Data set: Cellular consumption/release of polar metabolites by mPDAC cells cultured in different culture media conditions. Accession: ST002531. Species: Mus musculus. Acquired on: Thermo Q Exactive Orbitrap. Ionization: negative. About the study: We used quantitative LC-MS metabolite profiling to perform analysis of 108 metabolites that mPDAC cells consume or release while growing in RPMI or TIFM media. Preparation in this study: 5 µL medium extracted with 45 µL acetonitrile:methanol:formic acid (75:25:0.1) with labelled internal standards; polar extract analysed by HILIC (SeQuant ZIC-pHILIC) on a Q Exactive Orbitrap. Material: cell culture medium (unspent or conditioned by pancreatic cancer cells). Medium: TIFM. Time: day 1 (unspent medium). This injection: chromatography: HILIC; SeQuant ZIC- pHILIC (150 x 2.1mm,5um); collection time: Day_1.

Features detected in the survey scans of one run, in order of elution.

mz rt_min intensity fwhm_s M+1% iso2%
444.918 12.02 9.4e4 12 30 -
588.947 12.02 4.5e4 15 - -
281.007 12.02 3.3e4 13 - -
514.909 12.02 3.3e4 15 - -
469.048 12.02 2.9e4 12 - -
340.995 12.02 2.8e4 23 - -
229.954 12.02 2.6e4 13 - -
443.921 12.02 2.5e4 11 - -
324.922 12.02 2.3e4 11 - -
170.998 12.04 1.9e5 67 - -
76.971 12.04 1.9e5 19 - -
436.932 12.04 1.2e5 17 - -
341.943 12.04 3.7e4 15 - -
74.025 12.04 3.0e4 19 - -
98.026 12.04 2.9e4 44 - -
440.977 12.04 2.3e4 10 - -
339.203 12.04 2.2e4 36 - -
662.406 12.04 1.9e4 18 - -
325.187 12.06 3.3e4 39 - -
91.031 12.06 2.5e4 33 - -
151.027 12.06 2.1e4 27 - -
115.005 12.08 1.2e5 6 - -
275.091 12.08 4.2e4 11 - -
434.879 12.08 2.0e4 35 - -
423.965 12.10 2.6e4 5 - -
192.913 12.10 2.3e4 53 - -
141.021 12.10 2.2e4 34 - -
499.153 12.10 2.0e4 55 - -
270.928 12.12 7.0e4 40 - -
311.171 12.12 3.6e4 25 - -
350.864 12.12 3.2e4 39 - -
116.036 12.12 2.6e4 48 - -
637.897 12.12 2.1e4 7 - -
253.886 12.12 2.0e4 17 - -
350.912 12.14 6.2e4 13 - -
334.102 12.14 5.2e4 50 - -
277.966 12.14 3.6e4 48 - -
220.025 12.14 2.0e4 29 - -
276.105 12.16 1.2e5 17 - -
350.097 12.16 5.5e4 16 - -
231.943 12.16 3.0e4 11 - -
410.880 12.16 2.5e4 15 - -
335.905 12.16 2.3e4 34 - -
119.000 12.16 2.3e4 16 - -
170.993 12.16 2.2e4 10 - -
396.869 12.16 2.0e4 19 - -
221.033 12.18 1.4e5 30 - -
115.005 12.18 9.8e4 25 - -
336.901 12.18 8.7e4 38 - -
137.942 12.18 6.5e4 21 - -
414.879 12.18 5.3e4 17 34 -
188.094 12.18 3.9e4 25 - -
330.864 12.18 3.7e4 46 - -
140.920 12.18 3.3e4 41 - -
127.012 12.18 3.1e4 55 - -
122.010 12.18 2.8e4 11 - -
155.948 12.18 2.7e4 12 - -
265.150 12.18 2.3e4 59 - -
189.042 12.18 2.1e4 19 - -
76.971 12.20 2.0e5 7 - -
254.884 12.20 1.7e5 51 - -
135.946 12.20 1.5e5 19 - -
88.989 12.20 7.0e4 25 - -
149.010 12.20 4.2e4 11 - -
474.178 12.20 3.3e4 11 - -
305.998 12.20 2.2e4 13 - -
320.014 12.20 2.1e4 10 - -
297.156 12.20 1.9e4 21 - -
362.061 12.20 1.9e4 12 - -
286.914 12.22 4.6e4 11 - -
484.884 12.22 3.9e4 15 - -
94.989 12.22 3.8e4 18 - -
94.973 12.22 3.3e4 15 - -
297.975 12.22 3.2e4 36 - -
485.137 12.22 3.1e4 21 - -
253.078 12.22 2.2e4 11 - -
208.936 12.24 2.4e5 16 - -
210.933 12.24 1.1e5 13 - -
411.093 12.24 9.1e4 17 24 -
240.075 12.24 7.5e4 24 - -
313.934 12.24 4.6e4 29 - -
298.916 12.24 3.9e4 30 - -
209.936 12.24 2.6e4 29 - -
159.479 12.26 4.0e4 51 - -
474.846 12.26 3.2e4 17 - -
492.856 12.26 2.1e4 8 - -
252.886 12.28 1.7e5 50 - -
272.885 12.28 9.9e4 58 - -
298.120 12.28 7.6e4 15 - -
233.926 12.28 6.2e4 32 - -
80.917 12.28 5.2e4 59 - -
332.862 12.28 4.3e4 40 - -
154.064 12.28 2.6e4 42 - -
123.990 12.28 2.1e4 39 - -
205.037 12.30 4.5e4 32 - -
142.918 12.30 3.4e4 58 - -
212.061 12.32 1.8e5 15 - -
238.130 12.32 3.6e4 42 - -
75.009 12.32 2.8e4 19 - -
194.942 12.32 2.5e4 28 - -
194.050 12.34 2.4e4 15 - -
143.072 12.34 2.0e4 10 - -
400.911 12.36 1.7e5 13 20 -
323.932 12.36 9.3e4 13 21 -
138.981 12.36 3.7e4 12 - -
478.888 12.36 2.8e4 15 - -
382.900 12.36 2.8e4 11 - -
255.884 12.36 2.5e4 36 - -
523.372 12.36 2.1e4 24 - -
206.952 12.36 2.0e4 16 - -
226.944 12.38 2.2e5 13 - -
156.938 12.38 8.9e4 16 - -
496.899 12.38 8.3e4 16 29 19
245.954 12.38 7.9e4 15 - -
147.041 12.38 6.1e4 15 - -
169.987 12.38 4.4e4 15 - -
630.215 12.38 2.6e4 17 - -
199.956 12.38 2.6e4 59 - -
367.454 12.38 2.6e4 11 - -
257.927 12.38 2.4e4 21 - -
131.047 12.38 2.3e4 24 - -
288.013 12.38 2.0e4 15 - -
148.966 12.40 1.3e5 15 - -
199.971 12.40 7.6e4 17 - -
334.960 12.40 6.6e4 7 - -
196.905 12.40 2.3e4 56 - -
677.098 12.40 2.3e4 16 - -
405.110 12.40 2.3e4 7 - -
288.912 12.40 2.0e4 30 - -
158.011 12.42 5.7e4 47 - -
324.929 12.42 5.6e4 15 - -
243.049 12.42 5.0e4 13 - -
655.116 12.42 4.1e4 16 - -
166.967 12.42 2.9e4 18 - -
653.200 12.42 2.8e4 11 - -
709.129 12.42 2.8e4 10 - -
731.111 12.42 2.7e4 12 - -
631.219 12.44 2.1e5 12 - -
633.134 12.44 1.1e5 15 28 -
633.215 12.44 2.9e4 11 - -
314.604 12.44 2.0e4 12 - -
163.989 12.44 1.9e4 63 - -
76.971 12.46 2.4e5 16 - -
315.105 12.46 1.1e5 12 - -
353.152 12.46 8.4e4 13 - -
78.919 12.46 4.8e4 51 - -
159.474 12.46 3.8e4 12 - -
164.985 12.46 3.3e4 73 - -
255.094 12.46 3.3e4 16 - -
203.058 12.46 2.6e4 48 - -
275.938 12.46 2.2e4 42 - -
285.124 12.48 6.9e4 13 - -
125.025 12.48 4.3e4 44 - -
306.069 12.48 4.3e4 13 - -
227.080 12.50 2.0e5 12 - -
288.952 12.50 7.1e4 15 - -
90.995 12.50 6.0e4 13 - -
188.941 12.50 5.4e4 38 - -
184.063 12.50 3.2e4 46 - -
127.949 12.50 2.6e4 38 - -
270.105 12.52 1.2e5 11 - -
370.872 12.52 9.2e4 11 27 -
120.973 12.52 3.7e4 23 - -
253.078 12.52 3.2e4 13 - -
290.959 12.52 2.7e4 10 - -
76.971 12.54 2.4e5 7 - -
88.989 12.54 2.0e5 15 - -
235.956 12.54 1.5e5 33 - -
262.955 12.54 1.3e5 12 - -
195.907 12.54 7.0e4 58 - -
210.974 12.54 5.4e4 13 - -
264.962 12.54 4.7e4 10 - -
366.930 12.54 4.1e4 10 - -
456.087 12.54 2.6e4 10 - -
302.003 12.54 2.3e4 30 - -
362.062 12.54 2.1e4 6 - -
352.113 12.56 1.2e5 10 - -
116.930 12.56 1.1e5 41 - -
292.894 12.56 9.0e4 32 22 -
200.988 12.56 7.9e4 38 - -
94.994 12.56 6.6e4 27 - -
255.086 12.56 6.2e4 8 - -
311.904 12.56 5.9e4 12 - -
247.059 12.56 4.9e4 8 - -
312.902 12.56 4.2e4 8 - -
234.923 12.56 4.2e4 12 - -
474.847 12.56 2.6e4 7 - -
287.956 12.56 2.4e4 10 - -
209.978 12.56 2.0e4 11 - -
154.949 12.59 2.2e5 33 - -
174.956 12.59 2.0e5 35 - -
406.906 12.59 8.3e4 33 29 -
189.042 12.59 4.0e4 13 - -
94.986 12.59 3.9e4 22 - -
228.934 12.59 3.2e4 30 - -
224.918 12.59 3.0e4 41 - -
273.885 12.59 3.0e4 11 - -
162.962 12.59 2.7e4 10 - -
156.945 12.59 2.7e4 8 - -
134.974 12.59 2.1e4 39 - -
